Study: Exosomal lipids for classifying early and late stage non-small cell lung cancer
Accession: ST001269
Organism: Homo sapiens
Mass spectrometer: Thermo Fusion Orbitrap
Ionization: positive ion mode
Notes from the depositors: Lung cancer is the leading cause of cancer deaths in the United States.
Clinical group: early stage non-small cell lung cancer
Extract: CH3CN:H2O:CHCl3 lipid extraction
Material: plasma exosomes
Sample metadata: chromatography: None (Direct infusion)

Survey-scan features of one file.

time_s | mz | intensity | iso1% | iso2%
53 | 671.471 | 6.3e4 | - | -
53 | 469.183 | 5.5e4 | - | -
58 | 322.714 | 6.9e4 | - | -
63 | 605.373 | 7.4e4 | - | -
69 | 692.835 | 9.7e4 | - | -
69 | 573.161 | 9.0e4 | - | -
69 | 204.089 | 5.8e4 | - | -
69 | 515.891 | 5.2e4 | - | -
79 | 435.282 | 8.3e4 | - | -
79 | 412.767 | 6.2e4 | - | -
79 | 504.348 | 5.3e4 | - | -
85 | 430.914 | 5.6e5 | - | -
85 | 566.889 | 4.7e5 | - | -
85 | 634.876 | 2.8e5 | - | -
85 | 709.136 | 8.4e4 | - | -
96 | 601.397 | 1.6e5 | - | -
96 | 770.851 | 1.0e5 | - | -
96 | 397.230 | 5.9e4 | - | -
96 | 460.269 | 5.6e4 | - | -
101 | 641.149 | 1.0e5 | - | -
101 | 465.218 | 8.1e4 | - | -
101 | 608.877 | 6.7e4 | - | -
106 | 389.257 | 1.8e5 | - | -
106 | 357.067 | 6.8e4 | - | -
122 | 652.418 | 1.6e5 | - | -
122 | 665.272 | 1.0e5 | - | -
122 | 336.175 | 6.3e4 | - | -
128 | 316.212 | 1.2e7 | - | -
128 | 219.174 | 6.5e6 | 16 | -
128 | 195.102 | 3.8e6 | 10 | -
128 | 288.290 | 3.7e6 | - | -
128 | 193.122 | 2.6e6 | 11 | 21
128 | 388.254 | 2.3e6 | 16 | -
128 | 548.504 | 2.0e6 | 39 | -
128 | 432.280 | 2.0e6 | 20 | -
128 | 279.232 | 1.9e6 | 18 | -
128 | 344.228 | 1.7e6 | 12 | -
128 | 529.462 | 1.7e6 | 7 | -
128 | 221.154 | 1.5e6 | 9 | -
128 | 244.263 | 1.4e6 | 13 | -
128 | 476.307 | 1.3e6 | 23 | -
128 | 694.496 | 1.1e6 | 49 | -
128 | 764.574 | 9.9e5 | 60 | -
128 | 520.333 | 9.1e5 | 19 | -
128 | 300.202 | 8.5e5 | 14 | -
128 | 530.465 | 6.5e5 | - | -
128 | 750.559 | 6.1e5 | - | -
128 | 251.201 | 5.9e5 | 18 | -
128 | 239.149 | 5.9e5 | - | -
128 | 327.201 | 5.7e5 | - | -
128 | 578.514 | 5.6e5 | 36 | -
128 | 272.295 | 5.2e5 | - | -
128 | 692.480 | 5.1e5 | 42 | -
128 | 564.359 | 4.9e5 | 37 | -
128 | 516.302 | 4.8e5 | 22 | -
128 | 209.117 | 4.6e5 | - | -
128 | 472.275 | 4.3e5 | - | -
128 | 255.159 | 4.2e5 | - | -
128 | 249.185 | 4.1e5 | - | -
128 | 371.228 | 3.9e5 | - | -
128 | 560.328 | 3.7e5 | 31 | -
128 | 256.175 | 3.6e5 | - | -
128 | 792.606 | 3.4e5 | 69 | -
128 | 368.425 | 3.3e5 | 30 | -
128 | 473.399 | 3.2e5 | 40 | -
128 | 569.461 | 2.9e5 | - | -
128 | 604.354 | 2.9e5 | - | -
128 | 446.254 | 2.9e5 | - | -
128 | 283.190 | 2.8e5 | - | -
128 | 428.249 | 2.8e5 | - | -
128 | 217.159 | 2.6e5 | - | -
128 | 810.557 | 2.5e5 | - | -
128 | 283.175 | 2.5e5 | - | -
128 | 601.397 | 2.4e5 | - | -
128 | 648.380 | 2.4e5 | - | -
128 | 223.133 | 2.3e5 | - | -
128 | 277.180 | 2.2e5 | - | -
128 | 504.296 | 2.2e5 | - | -
128 | 608.385 | 2.2e5 | - | -
128 | 277.216 | 2.1e5 | - | -
128 | 779.593 | 2.1e5 | - | -
128 | 205.159 | 2.1e5 | - | -
128 | 239.128 | 2.1e5 | - | -
128 | 583.470 | 2.0e5 | 52 | -
128 | 333.204 | 1.9e5 | - | -
128 | 272.258 | 1.9e5 | - | -
128 | 236.177 | 1.9e5 | - | -
128 | 253.180 | 1.9e5 | - | -
128 | 271.154 | 1.8e5 | - | -
128 | 299.185 | 1.8e5 | - | -
128 | 564.499 | 1.8e5 | - | -
128 | 606.546 | 1.7e5 | - | -
128 | 304.285 | 1.7e5 | - | -
128 | 582.465 | 1.7e5 | - | -
128 | 251.164 | 1.6e5 | - | -
128 | 220.182 | 1.6e5 | - | -
128 | 203.143 | 1.6e5 | - | -
128 | 384.223 | 1.6e5 | - | -
128 | 225.112 | 1.6e5 | - | -
128 | 564.447 | 1.5e5 | - | -
128 | 291.195 | 1.5e5 | - | -
128 | 906.710 | 1.5e5 | - | -
128 | 652.412 | 1.5e5 | - | -
128 | 767.534 | 1.5e5 | - | -
128 | 207.174 | 1.4e5 | - | -
128 | 696.526 | 1.4e5 | - | -
128 | 267.195 | 1.4e5 | - | -
128 | 477.380 | 1.4e5 | - | -
128 | 332.316 | 1.3e5 | - | -
128 | 237.148 | 1.3e5 | - | -
128 | 300.290 | 1.3e5 | - | -
128 | 241.143 | 1.3e5 | - | -
128 | 692.406 | 1.3e5 | - | -
128 | 463.364 | 1.3e5 | - | -
128 | 191.107 | 1.3e5 | - | -
128 | 237.185 | 1.3e5 | - | -
128 | 340.285 | 1.3e5 | - | -
128 | 430.265 | 1.2e5 | - | -
128 | 275.162 | 1.2e5 | - | -
128 | 415.254 | 1.2e5 | - | -
128 | 285.170 | 1.2e5 | - | -
128 | 336.326 | 1.2e5 | - | -
128 | 384.311 | 1.2e5 | - | -
128 | 538.432 | 1.1e5 | - | -
128 | 265.180 | 1.1e5 | - | -
128 | 652.500 | 1.0e5 | - | -
128 | 608.473 | 1.0e5 | - | -
128 | 932.726 | 1.0e5 | - | -
128 | 393.286 | 9.6e4 | - | -
128 | 354.300 | 9.4e4 | - | -
128 | 376.259 | 9.4e4 | - | -
128 | 428.255 | 9.3e4 | - | -
128 | 284.295 | 9.2e4 | - | -
128 | 518.317 | 9.1e4 | - | -
128 | 708.512 | 8.7e4 | - | -
128 | 605.373 | 8.6e4 | - | -
128 | 714.536 | 8.3e4 | - | -
128 | 474.291 | 7.7e4 | - | -
133 | 179.107 | 5.8e5 | - | -
133 | 161.096 | 3.6e5 | - | -
133 | 180.138 | 3.1e5 | - | -
133 | 414.321 | 1.1e5 | - | -
173 | 768.534 | 1.1e5 | - | -
173 | 669.441 | 8.6e4 | - | -
178 | 270.279 | 2.1e6 | - | -
178 | 736.543 | 2.1e6 | - | -
178 | 647.459 | 1.8e6 | - | -
178 | 488.301 | 1.5e6 | - | -
178 | 437.193 | 1.2e6 | - | -
178 | 460.254 | 9.9e5 | - | -
178 | 228.269 | 7.0e5 | - | -
178 | 332.280 | 5.5e5 | - | -
178 | 498.804 | 4.9e5 | 54 | -
178 | 505.322 | 4.6e5 | - | -
178 | 393.755 | 3.7e5 | - | -
178 | 278.186 | 3.6e5 | - | -
178 | 604.370 | 3.4e5 | 27 | -
178 | 590.426 | 3.2e5 | 29 | -
178 | 722.505 | 2.9e5 | 33 | -
178 | 678.479 | 2.9e5 | 38 | -
178 | 601.397 | 2.8e5 | - | -
178 | 546.400 | 2.6e5 | - | -
178 | 442.791 | 2.3e5 | - | -
178 | 502.374 | 2.1e5 | - | -
178 | 574.286 | 2.0e5 | - | -
178 | 766.531 | 2.0e5 | - | -
178 | 173.449 | 2.0e5 | - | -
178 | 782.570 | 1.7e5 | 49 | -
178 | 665.656 | 1.7e5 | - | -
178 | 565.567 | 1.7e5 | - | -
178 | 649.466 | 1.6e5 | - | -
178 | 322.212 | 1.4e5 | - | -
178 | 1344.934 | 1.4e5 | - | -
178 | 652.418 | 1.4e5 | - | -
178 | 519.320 | 1.3e5 | - | -
178 | 997.604 | 1.3e5 | - | -
178 | 531.274 | 1.2e5 | - | -
178 | 318.216 | 1.2e5 | - | -
178 | 385.776 | 1.2e5 | - | -
178 | 586.438 | 1.2e5 | - | -
178 | 458.348 | 1.2e5 | - | -
178 | 372.105 | 1.1e5 | - | -
178 | 435.282 | 1.1e5 | - | -
178 | 744.436 | 1.1e5 | - | -
178 | 389.256 | 1.1e5 | - | -
178 | 347.226 | 1.1e5 | - | -
178 | 530.403 | 1.0e5 | - | -
178 | 685.415 | 1.0e5 | - | -
178 | 265.196 | 1.0e5 | - | -
178 | 425.775 | 1.0e5 | - | -
178 | 281.138 | 1.0e5 | - | -
178 | 376.815 | 9.3e4 | - | -
178 | 369.384 | 9.0e4 | - | -
178 | 454.192 | 9.0e4 | - | -
178 | 568.367 | 8.8e4 | - | -
178 | 625.299 | 8.2e4 | - | -
178 | 428.254 | 7.9e4 | - | -
178 | 854.584 | 7.8e4 | - | -
178 | 550.511 | 7.3e4 | - | -
178 | 598.431 | 7.3e4 | - | -
178 | 538.162 | 6.6e4 | - | -
178 | 397.230 | 6.3e4 | - | -
178 | 315.204 | 6.0e4 | - | -
184 | 792.606 | 7.1e5 | 52 | -
184 | 585.375 | 5.9e5 | - | -
184 | 441.332 | 4.2e5 | 25 | -
184 | 723.601 | 1.3e5 | - | -
184 | 635.456 | 1.1e5 | - | -
184 | 906.710 | 1.0e5 | - | -
184 | 584.381 | 8.3e4 | - | -
184 | 527.369 | 7.1e4 | - | -
184 | 547.351 | 6.7e4 | - | -
184 | 604.566 | 6.5e4 | - | -
184 | 884.575 | 6.2e4 | - | -
189 | 356.069 | 8.1e4 | - | -
189 | 834.754 | 7.6e4 | - | -
189 | 666.464 | 6.6e4 | - | -
189 | 630.404 | 6.6e4 | - | -
189 | 257.247 | 6.2e4 | - | -
189 | 592.360 | 4.7e4 | - | -
194 | 548.504 | 9.7e5 | 37 | -
194 | 648.462 | 6.9e5 | - | -
194 | 784.585 | 1.2e5 | - | -
194 | 324.217 | 7.1e4 | - | -
194 | 900.801 | 6.8e4 | - | -
194 | 553.459 | 6.5e4 | - | -
194 | 207.174 | 6.3e4 | - | -
194 | 336.326 | 5.8e4 | - | -
194 | 566.463 | 5.6e4 | - | -
200 | 235.206 | 1.8e5 | - | -
200 | 701.410 | 1.3e5 | - | -
200 | 684.203 | 9.6e4 | - | -
200 | 428.255 | 8.6e4 | - | -
200 | 384.311 | 7.5e4 | - | -
200 | 301.202 | 7.4e4 | - | -
200 | 1199.475 | 7.4e4 | - | -
200 | 576.370 | 7.1e4 | - | -
200 | 299.185 | 7.0e4 | - | -
200 | 731.741 | 6.6e4 | - | -
200 | 252.166 | 6.3e4 | - | -
200 | 389.127 | 6.0e4 | - | -
200 | 612.484 | 5.9e4 | - | -
200 | 690.618 | 5.9e4 | - | -
200 | 331.224 | 5.3e4 | - | -
200 | 468.244 | 5.1e4 | - | -
211 | 316.212 | 9.0e6 | - | -
211 | 261.185 | 1.3e5 | - | -
211 | 587.318 | 6.3e4 | - | -
211 | 671.471 | 5.5e4 | - | -
232 | 583.377 | 3.2e5 | - | -
232 | 786.601 | 2.3e5 | 50 | -
232 | 420.277 | 1.2e5 | - | -
232 | 548.301 | 1.1e5 | - | -
232 | 468.247 | 1.0e5 | - | -
232 | 668.634 | 9.5e4 | - | -
232 | 767.615 | 9.4e4 | - | -
232 | 492.324 | 8.3e4 | - | -
238 | 680.480 | 1.6e7 | 46 | 9
238 | 316.212 | 1.4e7 | 17 | -
238 | 485.359 | 3.7e6 | - | -
238 | 432.238 | 3.3e6 | 25 | 3
238 | 338.342 | 2.3e6 | 22 | -
238 | 430.244 | 2.1e6 | - | -
238 | 503.325 | 1.5e6 | - | -
238 | 544.363 | 1.2e6 | 30 | -
238 | 685.436 | 1.1e6 | 44 | 14
238 | 502.316 | 9.5e5 | 25 | -
238 | 360.238 | 9.3e5 | 20 | -
238 | 315.253 | 8.9e5 | - | -
238 | 675.678 | 8.6e5 | - | -
238 | 226.951 | 8.2e5 | - | -
238 | 754.617 | 8.1e5 | - | -
238 | 882.569 | 7.2e5 | 51 | -
238 | 484.384 | 7.0e5 | 19 | -
238 | 723.588 | 6.4e5 | 41 | -
238 | 528.411 | 6.3e5 | 25 | -
238 | 555.364 | 5.6e5 | - | -
238 | 572.437 | 5.4e5 | 30 | -
238 | 441.413 | 5.2e5 | - | -
238 | 1094.685 | 5.2e5 | 68 | 25
238 | 681.651 | 5.0e5 | - | -
238 | 643.417 | 4.9e5 | 44 | -
238 | 440.358 | 4.6e5 | 25 | -
238 | 685.624 | 4.5e5 | - | -
238 | 932.726 | 4.5e5 | 50 | -
238 | 203.184 | 4.1e5 | - | -
238 | 616.463 | 4.1e5 | 30 | -
238 | 246.206 | 4.0e5 | - | -
238 | 327.201 | 3.9e5 | - | -
238 | 751.620 | 3.9e5 | - | -
238 | 786.503 | 3.9e5 | 38 | 30
238 | 666.619 | 3.8e5 | - | -
238 | 270.316 | 3.7e5 | - | -
238 | 634.453 | 3.6e5 | - | -
238 | 1342.927 | 3.5e5 | 94 | -
238 | 703.626 | 3.4e5 | - | -
238 | 273.189 | 3.3e5 | - | -
238 | 768.537 | 3.3e5 | 45 | -
238 | 473.286 | 3.2e5 | 27 | -
238 | 996.600 | 3.1e5 | - | -
238 | 453.188 | 2.9e5 | - | -
238 | 948.721 | 2.8e5 | 55 | -
238 | 334.178 | 2.7e5 | - | -
238 | 438.197 | 2.7e5 | - | -
238 | 567.364 | 2.7e5 | - | -
238 | 529.385 | 2.6e5 | - | -
238 | 775.596 | 2.5e5 | 36 | -
238 | 1000.788 | 2.2e5 | 58 | -
238 | 759.573 | 2.1e5 | 73 | -
238 | 244.191 | 2.1e5 | - | -
238 | 718.646 | 2.0e5 | 46 | -
238 | 876.801 | 2.0e5 | - | -
238 | 332.207 | 2.0e5 | - | -
238 | 301.211 | 2.0e5 | - | -
238 | 474.270 | 2.0e5 | - | -
238 | 214.253 | 2.0e5 | - | -
238 | 391.284 | 1.9e5 | - | -
238 | 660.489 | 1.9e5 | - | -
238 | 702.651 | 1.8e5 | 55 | -
238 | 550.629 | 1.8e5 | 40 | -
238 | 329.243 | 1.8e5 | - | -
238 | 453.167 | 1.8e5 | - | -
238 | 582.465 | 1.7e5 | - | -
238 | 610.329 | 1.7e5 | - | -
238 | 368.425 | 1.7e5 | - | -
238 | 504.280 | 1.6e5 | - | -
238 | 810.558 | 1.6e5 | - | -
238 | 872.770 | 1.5e5 | - | -
238 | 437.186 | 1.5e5 | - | -
238 | 447.347 | 1.5e5 | - | -
238 | 1195.821 | 1.5e5 | - | -
238 | 390.249 | 1.4e5 | - | -
238 | 388.342 | 1.4e5 | - | -
238 | 757.448 | 1.4e5 | - | -
238 | 752.607 | 1.4e5 | - | -
238 | 774.708 | 1.4e5 | - | -
238 | 369.199 | 1.4e5 | - | -
238 | 460.269 | 1.3e5 | - | -
238 | 583.470 | 1.3e5 | - | -
238 | 491.796 | 1.3e5 | - | -
238 | 858.483 | 1.3e5 | - | -
238 | 406.785 | 1.3e5 | - | -
238 | 605.373 | 1.3e5 | - | -
238 | 613.370 | 1.2e5 | - | -
238 | 810.601 | 1.2e5 | - | -
238 | 450.771 | 1.2e5 | - | -
238 | 325.163 | 1.2e5 | - | -
238 | 330.300 | 1.2e5 | - | -
238 | 408.308 | 1.2e5 | - | -
238 | 394.754 | 1.2e5 | - | -
238 | 704.516 | 1.2e5 | - | -
238 | 293.191 | 1.2e5 | - | -
238 | 448.233 | 1.2e5 | - | -
238 | 900.535 | 1.2e5 | - | -
238 | 321.131 | 1.2e5 | - | -
238 | 564.296 | 1.2e5 | - | -
238 | 488.872 | 1.2e5 | - | -
238 | 823.604 | 1.1e5 | - | -
238 | 767.535 | 1.1e5 | - | -
238 | 355.368 | 1.1e5 | - | -
238 | 484.436 | 1.1e5 | - | -
238 | 715.429 | 1.1e5 | - | -
238 | 465.218 | 1.0e5 | - | -
238 | 333.283 | 1.0e5 | - | -
238 | 308.134 | 1.0e5 | - | -
238 | 259.282 | 1.0e5 | - | -
238 | 516.332 | 1.0e5 | - | -
238 | 618.360 | 1.0e5 | - | -
238 | 505.174 | 9.9e4 | - | -
238 | 570.458 | 9.8e4 | - | -
238 | 709.136 | 9.8e4 | - | -
238 | 1338.125 | 9.8e4 | - | -
238 | 467.348 | 9.7e4 | - | -
238 | 627.385 | 9.5e4 | - | -
238 | 464.303 | 9.3e4 | - | -
238 | 618.380 | 9.1e4 | - | -
238 | 538.431 | 9.0e4 | - | -
238 | 397.201 | 8.8e4 | - | -
238 | 547.403 | 8.7e4 | - | -
238 | 606.546 | 8.7e4 | - | -
238 | 699.604 | 8.6e4 | - | -
238 | 340.357 | 8.4e4 | - | -
238 | 222.157 | 8.1e4 | - | -
238 | 738.647 | 7.7e4 | - | -
238 | 851.636 | 7.6e4 | - | -
238 | 547.351 | 7.5e4 | - | -
238 | 389.254 | 7.1e4 | - | -
238 | 669.180 | 6.8e4 | - | -
238 | 773.443 | 6.7e4 | - | -
238 | 535.846 | 6.6e4 | - | -
243 | 566.889 | 5.9e5 | - | -
243 | 430.914 | 5.7e5 | - | -
243 | 362.926 | 3.7e5 | - | -
243 | 294.939 | 1.5e5 | - | -
243 | 641.149 | 1.3e5 | - | -
243 | 573.161 | 1.2e5 | - | -
243 | 671.574 | 1.2e5 | - | -
243 | 692.835 | 8.2e4 | - | -
248 | 608.877 | 7.9e4 | - | -
254 | 485.290 | 6.1e4 | - | -
